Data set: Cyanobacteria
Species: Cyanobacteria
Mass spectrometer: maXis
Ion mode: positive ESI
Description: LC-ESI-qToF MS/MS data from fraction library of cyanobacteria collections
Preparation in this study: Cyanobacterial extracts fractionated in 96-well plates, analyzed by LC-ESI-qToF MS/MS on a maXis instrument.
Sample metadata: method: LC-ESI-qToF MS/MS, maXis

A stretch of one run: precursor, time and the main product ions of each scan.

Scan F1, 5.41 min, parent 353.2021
peak_mz	Abundance
351.212	100
279.159	34
351.170	24
215.058	18
223.087	17
195.099	17
257.167	17
231.917	16
263.117	16
170.109	16

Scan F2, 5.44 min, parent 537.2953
peak_mz	Abundance
330.964	100
164.097	92
363.243	89
158.041	82
252.121	82
119.055	79
216.063	79
359.200	76
462.848	74
157.080	71

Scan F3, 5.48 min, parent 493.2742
peak_mz	Abundance
190.060	100
251.127	90
368.924	90
195.100	88
381.206	87
430.851	85
406.400	83
249.069	82
385.718	82
154.980	80

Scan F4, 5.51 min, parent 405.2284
peak_mz	Abundance
195.102	100
349.197	79
215.064	58
231.078	55
372.910	54
94.025	52
248.018	52
106.980	50
405.225	50
343.167	49

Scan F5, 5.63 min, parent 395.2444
peak_mz	Abundance
393.225	100
393.260	94
249.072	57
317.190	53
164.039	52
237.147	49
221.112	44
332.897	44
161.091	41
111.082	40

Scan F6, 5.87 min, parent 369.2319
peak_mz	Abundance
367.246	100
327.197	26
207.137	15
199.063	11
167.069	10
303.152	10
165.090	10
325.868	10
138.060	10
183.026	10

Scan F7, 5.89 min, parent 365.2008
peak_mz	Abundance
193.082	100
363.215	89
158.966	78
235.094	74
209.077	66
363.251	50
111.085	45
327.198	43
102.986	42
104.915	42

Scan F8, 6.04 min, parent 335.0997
peak_mz	Abundance
295.172	100
255.104	95
258.276	79
333.202	75
218.092	71
333.157	67
191.073	57
278.055	56
296.172	50
125.841	48

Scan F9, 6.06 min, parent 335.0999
peak_mz	Abundance
258.278	100
333.202	85
318.912	79
234.073	68
143.090	65
320.089	64
323.122	63
276.041	62
275.097	61
193.158	60

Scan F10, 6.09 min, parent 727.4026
peak_mz	Abundance
381.279	100
335.126	74
383.271	74
279.208	62
107.083	61
383.191	60
601.840	59
81.003	57
588.529	56
138.100	54

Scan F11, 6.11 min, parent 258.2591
peak_mz	Abundance
256.301	100
256.268	33
179.966	27
178.938	21
207.170	21
234.125	20
123.126	19
230.761	19
130.925	19
156.079	18

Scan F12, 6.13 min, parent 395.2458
peak_mz	Abundance
393.261	100
393.215	69
237.108	40
223.133	38
263.126	37
346.799	34
293.184	33
109.023	31
303.232	31
123.044	27

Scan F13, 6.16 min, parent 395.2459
peak_mz	Abundance
393.259	100
193.121	56
223.092	46
235.132	43
337.019	38
267.024	36
268.092	36
232.948	35
307.024	35
313.132	35

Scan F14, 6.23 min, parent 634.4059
peak_mz	Abundance
451.201	100
617.432	97
252.159	95
288.992	95
321.219	95
478.285	95
372.161	90
307.227	89
357.170	87
217.089	84

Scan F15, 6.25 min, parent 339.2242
peak_mz	Abundance
337.238	100
301.143	48
337.186	23
239.130	22
251.887	21
279.947	20
261.027	20
319.282	19
299.078	19
125.134	18

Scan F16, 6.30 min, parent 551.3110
peak_mz	Abundance
199.104	100
466.244	72
88.075	66
465.247	66
279.129	63
284.168	63
279.222	61
339.246	59
384.141	59
368.053	58

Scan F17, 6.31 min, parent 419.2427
peak_mz	Abundance
289.151	100
260.092	92
184.002	80
375.211	80
122.036	78
206.087	78
401.717	77
293.151	75
161.996	74
417.261	74

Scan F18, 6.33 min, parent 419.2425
peak_mz	Abundance
133.065	100
349.964	89
137.057	84
177.091	84
223.102	84
293.137	81
247.164	79
176.118	78
191.032	78
220.031	78

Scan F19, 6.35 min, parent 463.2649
peak_mz	Abundance
419.182	100
377.192	89
442.181	79
163.042	66
247.095	65
349.202	65
393.192	62
449.711	62
400.215	61
345.194	60

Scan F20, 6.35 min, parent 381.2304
peak_mz	Abundance
379.244	100
301.138	97
302.149	97
279.120	70
105.070	55
205.115	54
211.097	53
299.134	53
129.076	52
351.895	52

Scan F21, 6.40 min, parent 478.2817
peak_mz	Abundance
435.257	100
329.191	98
323.192	86
470.576	85
207.083	82
207.060	78
243.095	78
202.051	74
234.114	74
432.217	74

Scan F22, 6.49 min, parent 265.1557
peak_mz	Abundance
263.124	100
217.198	42
193.199	36
237.899	34
128.948	32
143.069	30
109.098	30
263.270	29
128.862	28
135.118	27

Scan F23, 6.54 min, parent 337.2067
peak_mz	Abundance
335.219	100
255.120	66
291.203	38
325.328	38
289.074	35
214.173	33
259.086	32
214.016	32
273.200	32
64.055	31

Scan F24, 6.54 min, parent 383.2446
peak_mz	Abundance
381.260	100
270.310	40
266.139	38
135.080	33
280.158	33
145.069	32
290.168	29
295.155	26
186.084	26
153.090	25

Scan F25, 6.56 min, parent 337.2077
peak_mz	Abundance
291.195	100
194.134	91
317.189	86
255.119	75
96.053	74
290.928	74
335.124	74
327.766	72
197.120	71
233.214	71

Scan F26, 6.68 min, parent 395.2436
peak_mz	Abundance
393.262	100
181.048	46
251.201	43
233.119	40
293.137	38
291.135	31
106.853	31
349.894	30
195.103	30
337.152	30

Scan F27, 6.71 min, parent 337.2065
peak_mz	Abundance
178.098	100
277.179	96
335.220	86
179.106	40
122.071	28
260.142	22
267.124	20
185.789	18
189.091	18
254.111	18

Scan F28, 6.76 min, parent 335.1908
peak_mz	Abundance
237.116	100
117.066	94
242.082	94
157.016	91
237.083	89
222.081	87
115.860	83
313.080	83
123.117	80
199.117	80

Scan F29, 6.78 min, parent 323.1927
peak_mz	Abundance
321.239	100
221.115	70
149.094	26
180.113	12
235.130	11
209.114	8
222.117	7
305.210	7
195.100	7
164.084	6

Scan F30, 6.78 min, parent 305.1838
peak_mz	Abundance
222.099	100
198.133	98
133.089	95
173.125	85
303.130	85
287.240	83
121.097	80
231.061	80
255.241	80
250.164	78

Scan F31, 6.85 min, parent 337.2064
peak_mz	Abundance
335.220	100
162.978	8
205.089	8
160.118	7
137.062	7
238.138	7
304.156	7
219.076	6
181.126	6
200.088	6

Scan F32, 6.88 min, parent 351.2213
peak_mz	Abundance
349.224	100
175.074	94
317.207	86
311.198	74
201.043	71
349.179	70
194.134	69
320.747	69
167.063	68
214.147	64

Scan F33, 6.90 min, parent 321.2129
peak_mz	Abundance
221.115	100
235.132	48
187.136	40
193.084	35
319.154	35
123.080	33
180.118	29
112.999	29
142.038	29
122.075	27

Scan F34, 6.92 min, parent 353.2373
peak_mz	Abundance
351.252	100
351.203	8
313.210	7
127.036	7
225.092	6
307.924	5
148.053	5
253.112	5
229.035	5
267.118	5

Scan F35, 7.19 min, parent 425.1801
peak_mz	Abundance
209.077	100
210.087	82
423.204	81
337.240	62
388.378	60
423.306	60
347.229	57
154.067	55
184.057	52
291.207	52

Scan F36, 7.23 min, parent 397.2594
peak_mz	Abundance
395.278	100
169.049	39
219.100	34
319.221	32
263.138	30
110.036	29
141.089	27
133.089	26
165.092	26
333.836	26

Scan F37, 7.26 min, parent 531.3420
peak_mz	Abundance
311.091	100
321.182	78
317.136	77
222.091	69
189.096	67
203.109	65
167.074	63
465.269	63
275.092	62
333.203	60

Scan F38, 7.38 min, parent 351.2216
peak_mz	Abundance
349.237	100
251.125	64
282.906	59
115.115	54
313.210	53
233.195	47
163.110	43
105.071	42
321.245	40
145.109	39

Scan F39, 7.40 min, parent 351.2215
peak_mz	Abundance
349.234	100
181.084	23
250.117	18
296.761	17
139.019	17
167.079	16
172.096	16
105.087	16
209.130	16
349.187	16

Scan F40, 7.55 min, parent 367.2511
peak_mz	Abundance
327.226	100
365.265	72
328.231	53
181.081	44
203.094	35
283.968	35
172.059	35
231.082	33
259.952	33
293.220	33

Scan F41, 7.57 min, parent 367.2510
peak_mz	Abundance
327.229	100
123.041	84
328.229	65
326.218	59
345.941	47
145.121	44
235.834	44
185.114	43
211.114	42
274.099	41

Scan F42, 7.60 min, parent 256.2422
peak_mz	Abundance
116.106	100
140.060	64
225.207	55
109.099	54
238.080	53
197.084	47
211.121	46
241.111	46
100.969	43
141.165	42

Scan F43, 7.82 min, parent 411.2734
peak_mz	Abundance
409.249	100
409.292	78
295.204	72
239.128	62
394.199	61
357.728	58
282.180	52
371.174	52
310.193	51
223.097	50

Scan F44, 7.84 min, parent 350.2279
peak_mz	Abundance
293.209	100
249.150	83
333.237	79
253.144	49
194.132	48
313.266	42
250.157	40
332.303	38
277.099	36
171.115	36

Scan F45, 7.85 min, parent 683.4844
peak_mz	Abundance
353.265	100
354.265	34
351.248	16
681.394	15
352.251	14
356.908	10
333.230	10
515.401	10
314.667	9
353.129	9

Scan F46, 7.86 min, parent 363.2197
peak_mz	Abundance
325.209	100
226.954	85
286.318	85
361.238	70
316.009	69
156.114	53
185.084	51
279.238	49
179.112	48
247.090	46

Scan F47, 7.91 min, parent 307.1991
peak_mz	Abundance
259.244	100
245.220	40
305.164	40
305.204	39
155.838	37
150.133	35
275.081	35
305.217	34
191.077	33
297.690	33

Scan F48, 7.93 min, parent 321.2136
peak_mz	Abundance
319.223	100
319.256	21
234.129	14
255.190	14
266.145	14
140.961	14
157.050	14
185.057	13
189.047	13
303.147	13

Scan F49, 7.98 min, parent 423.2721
peak_mz	Abundance
288.918	100
249.152	93
321.132	90
207.201	89
225.067	88
421.290	87
353.264	82
270.180	80
290.161	79
137.099	77

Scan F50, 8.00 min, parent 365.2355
peak_mz	Abundance
363.253	100
327.233	52
265.145	51
305.226	51
207.098	49
199.148	45
261.166	43
320.290	42
321.254	40
363.715	40

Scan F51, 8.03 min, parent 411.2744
peak_mz	Abundance
197.987	100
165.086	98
276.761	98
250.117	95
197.104	93
219.121	93
179.109	92
267.123	90
317.231	85
325.202	85

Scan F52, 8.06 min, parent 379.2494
peak_mz	Abundance
143.046	100
331.708	98
301.883	95
165.053	93
256.091	91
338.278	85
223.040	84
300.102	84
309.986	82
310.284	82

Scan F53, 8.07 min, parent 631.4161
peak_mz	Abundance
327.232	100
328.233	28
345.240	21
226.955	7
329.245	6
346.240	6
269.103	5
430.911	5
163.080	5
326.844	5

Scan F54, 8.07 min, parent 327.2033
peak_mz	Abundance
286.304	100
294.267	70
200.163	67
325.184	65
105.073	62
298.054	60
167.109	59
301.129	59
299.874	56
271.044	55

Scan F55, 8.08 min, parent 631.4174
peak_mz	Abundance
327.231	100
345.239	20
328.233	17
329.235	9
310.922	7
346.247	7
288.927	7
599.428	6
343.222	6
305.166	6

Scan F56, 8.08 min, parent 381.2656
peak_mz	Abundance
379.283	100
305.246	36
221.148	35
121.027	28
277.138	26
331.233	25
228.097	25
205.106	24
272.071	24
194.103	23

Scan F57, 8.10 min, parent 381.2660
peak_mz	Abundance
379.282	100
250.083	69
324.689	35
226.079	34
161.923	31
267.172	31
115.855	28
246.105	27
145.947	26
162.055	26

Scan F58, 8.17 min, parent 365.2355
peak_mz	Abundance
327.233	100
277.177	72
208.146	66
347.261	39
278.180	38
345.235	33
153.049	28
235.126	28
158.966	22
363.246	21

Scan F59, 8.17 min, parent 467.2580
peak_mz	Abundance
209.115	100
266.148	59
199.092	47
363.219	47
235.132	44
465.280	38
257.107	36
364.178	36
179.035	33
166.082	31

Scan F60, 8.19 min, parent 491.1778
peak_mz	Abundance
387.157	100
389.168	20
388.160	16
288.920	13
393.181	12
489.315	10
387.209	8
139.070	8
489.144	8
475.944	8

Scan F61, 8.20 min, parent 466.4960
peak_mz	Abundance
251.130	100
181.083	92
210.121	74
187.793	69
263.121	65
210.061	60
311.252	60
107.969	59
281.145	59
249.153	58

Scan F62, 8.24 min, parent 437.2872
peak_mz	Abundance
435.315	100
323.178	74
435.277	50
255.089	49
357.198	42
223.090	39
233.159	34
350.665	34
366.269	34
244.095	33

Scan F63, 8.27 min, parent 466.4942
peak_mz	Abundance
264.135	100
221.115	91
209.117	88
277.175	74
193.082	69
181.056	57
155.107	56
113.024	55
188.052	55
263.160	55

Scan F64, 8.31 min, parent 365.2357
peak_mz	Abundance
263.162	100
307.225	85
208.141	26
264.167	19
308.227	18
347.258	17
327.229	15
267.158	14
111.006	13
249.145	11

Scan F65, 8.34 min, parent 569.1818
peak_mz	Abundance
226.950	100
430.917	72
362.928	66
249.145	63
315.154	53
297.126	52
181.045	50
297.206	49
567.376	49
410.238	46

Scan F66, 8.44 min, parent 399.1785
peak_mz	Abundance
366.265	100
186.095	83
313.883	78
365.266	78
211.855	74
252.166	71
183.094	67
206.056	64
301.131	63
150.089	61

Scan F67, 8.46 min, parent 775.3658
peak_mz	Abundance
399.211	100
400.214	24
401.205	13
309.172	9
405.312	6
507.270	6
195.056	6
731.393	6
772.429	6
335.178	6

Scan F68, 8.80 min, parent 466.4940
peak_mz	Abundance
209.111	100
249.147	97
253.143	92
306.215	82
221.118	75
223.130	73
268.169	69
223.097	68
199.090	58
430.300	53

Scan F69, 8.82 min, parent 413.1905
peak_mz	Abundance
199.095	100
379.281	89
298.186	73
183.098	67
194.087	64
285.207	49
278.260	47
266.191	46
104.009	45
152.988	45

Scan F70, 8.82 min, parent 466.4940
peak_mz	Abundance
405.295	100
306.215	94
307.218	65
249.147	62
253.143	59
223.091	57
339.206	53
152.083	52
197.080	49
100.079	47

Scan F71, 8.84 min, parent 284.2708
peak_mz	Abundance
102.098	100
244.199	91
156.966	89
123.118	84
130.124	82
172.088	80
204.890	80
240.265	79
214.987	75
268.297	75

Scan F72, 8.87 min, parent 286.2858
peak_mz	Abundance
284.295	100
220.938	7
226.945	6
129.962	4
192.864	4
260.081	4
165.096	4
175.153	4
125.100	4
102.092	4

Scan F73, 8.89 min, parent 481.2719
peak_mz	Abundance
235.129	100
281.142	81
236.133	72
320.242	64
309.164	62
381.224	60
221.114	58
279.155	55
222.120	53
167.061	53

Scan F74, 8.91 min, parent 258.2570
peak_mz	Abundance
256.261	100
238.167	60
239.129	56
248.155	53
175.156	52
105.028	51
245.148	51
113.107	49
133.098	47
178.988	47

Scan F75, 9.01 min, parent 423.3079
peak_mz	Abundance
222.120	100
288.923	75
421.238	67
421.298	63
353.107	61
383.164	52
303.137	51
209.113	47
180.016	43
250.123	43

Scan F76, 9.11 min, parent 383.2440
peak_mz	Abundance
222.159	100
281.174	48
179.106	33
237.146	23
193.117	22
137.057	16
223.165	16
197.077	15
165.090	12
163.118	10

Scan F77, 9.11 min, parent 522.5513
peak_mz	Abundance
323.156	100
263.120	96
251.124	93
221.119	74
123.082	73
321.124	69
191.111	67
352.254	66
182.092	64
253.141	63

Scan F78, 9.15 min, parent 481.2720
peak_mz	Abundance
249.144	100
320.230	99
251.129	77
235.130	69
223.126	65
281.138	58
353.223	58
236.133	53
307.224	51
309.163	48

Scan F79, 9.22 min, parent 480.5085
peak_mz	Abundance
235.129	100
249.145	46
320.230	44
352.223	35
236.134	29
209.114	29
223.126	28
220.086	26
239.117	24
420.318	24

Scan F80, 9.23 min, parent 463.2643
peak_mz	Abundance
303.194	100
461.321	71
349.198	66
247.137	62
204.113	60
307.196	44
433.289	43
278.953	41
394.272	40
259.202	39

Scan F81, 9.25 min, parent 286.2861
peak_mz	Abundance
284.290	100
284.331	38
243.229	36
189.061	25
144.100	22
216.922	22
273.925	22
239.168	21
159.964	20
220.936	20

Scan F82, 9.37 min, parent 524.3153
peak_mz	Abundance
522.597	100
307.183	17
175.148	13
181.084	12
522.365	11
456.837	10
223.148	10
109.101	10
166.090	9
183.099	9

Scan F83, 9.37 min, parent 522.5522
peak_mz	Abundance
321.176	100
251.107	76
479.184	76
221.152	75
336.930	74
234.831	71
263.168	71
265.147	69
305.173	69
319.227	68

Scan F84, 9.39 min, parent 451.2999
peak_mz	Abundance
449.323	100
367.242	16
267.122	11
337.207	11
423.179	9
153.086	8
381.848	8
306.911	8
125.095	8
183.800	8

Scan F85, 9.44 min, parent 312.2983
peak_mz	Abundance
310.308	100
250.961	85
293.067	82
167.071	80
219.863	80
219.217	75
267.228	70
269.252	70
237.224	68
270.271	68

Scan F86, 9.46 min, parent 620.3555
peak_mz	Abundance
618.446	100
617.441	80
617.388	62
617.319	58
419.226	57
315.108	56
494.798	56
167.030	55
423.274	55
281.001	54

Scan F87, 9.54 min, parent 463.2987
peak_mz	Abundance
349.193	100
460.294	98
195.097	90
318.076	88
226.954	86
242.288	78
206.117	76
220.111	74
225.147	74
361.200	72

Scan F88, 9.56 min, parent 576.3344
peak_mz	Abundance
574.397	100
239.123	59
371.145	41
573.387	39
573.904	39
177.115	37
313.137	35
509.311	35
540.862	35
550.704	34

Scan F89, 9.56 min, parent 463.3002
peak_mz	Abundance
461.330	100
226.949	78
128.952	71
461.140	69
129.147	60
313.193	60
245.225	58
193.206	57
204.025	57
220.105	57

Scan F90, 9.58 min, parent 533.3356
peak_mz	Abundance
459.342	100
226.950	86
531.431	51
434.263	45
230.052	44
291.186	43
530.367	42
97.029	41
530.422	40
209.118	38

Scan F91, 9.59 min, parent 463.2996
peak_mz	Abundance
237.117	100
461.353	81
111.082	65
219.096	64
393.248	61
303.196	59
214.250	58
263.138	58
334.330	58
279.090	56

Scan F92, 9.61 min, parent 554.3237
peak_mz	Abundance
551.630	100
243.144	73
551.420	73
335.186	70
395.228	66
359.255	59
524.354	57
220.933	55
240.133	55
337.159	55

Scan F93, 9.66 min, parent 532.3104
peak_mz	Abundance
529.425	100
530.525	90
529.879	55
529.375	51
271.874	38
256.968	37
162.106	36
521.373	36
487.374	34
231.086	34

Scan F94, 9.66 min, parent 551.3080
peak_mz	Abundance
549.335	100
504.568	93
335.139	85
232.146	75
291.156	75
199.126	74
236.171	73
193.118	69
95.053	67
209.119	67

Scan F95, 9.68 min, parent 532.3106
peak_mz	Abundance
232.128	100
521.372	99
530.414	84
329.245	82
335.194	82
465.213	76
188.108	71
529.402	70
429.187	69
124.054	65

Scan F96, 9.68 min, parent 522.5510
peak_mz	Abundance
323.147	100
167.113	82
377.290	81
196.052	78
384.959	77
129.003	75
220.933	75
181.086	74
289.160	71
184.888	70

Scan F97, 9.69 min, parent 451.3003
peak_mz	Abundance
236.144	100
137.062	92
163.134	84
118.036	81
195.079	79
367.259	79
202.955	78
412.322	78
368.819	75
209.119	73

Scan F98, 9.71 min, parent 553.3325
peak_mz	Abundance
551.357	100
550.622	64
551.626	53
305.173	51
277.126	50
279.124	48
551.321	42
151.042	41
453.241	39
139.043	39

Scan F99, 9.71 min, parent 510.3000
peak_mz	Abundance
508.575	100
508.543	94
133.091	38
249.118	37
263.160	36
264.199	34
187.148	33
280.169	33
253.111	30
508.362	30

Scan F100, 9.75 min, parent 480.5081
peak_mz	Abundance
281.137	100
223.148	68
366.210	68
155.070	64
181.081	60
271.274	60
329.144	60
270.319	59
287.342	59
244.115	58
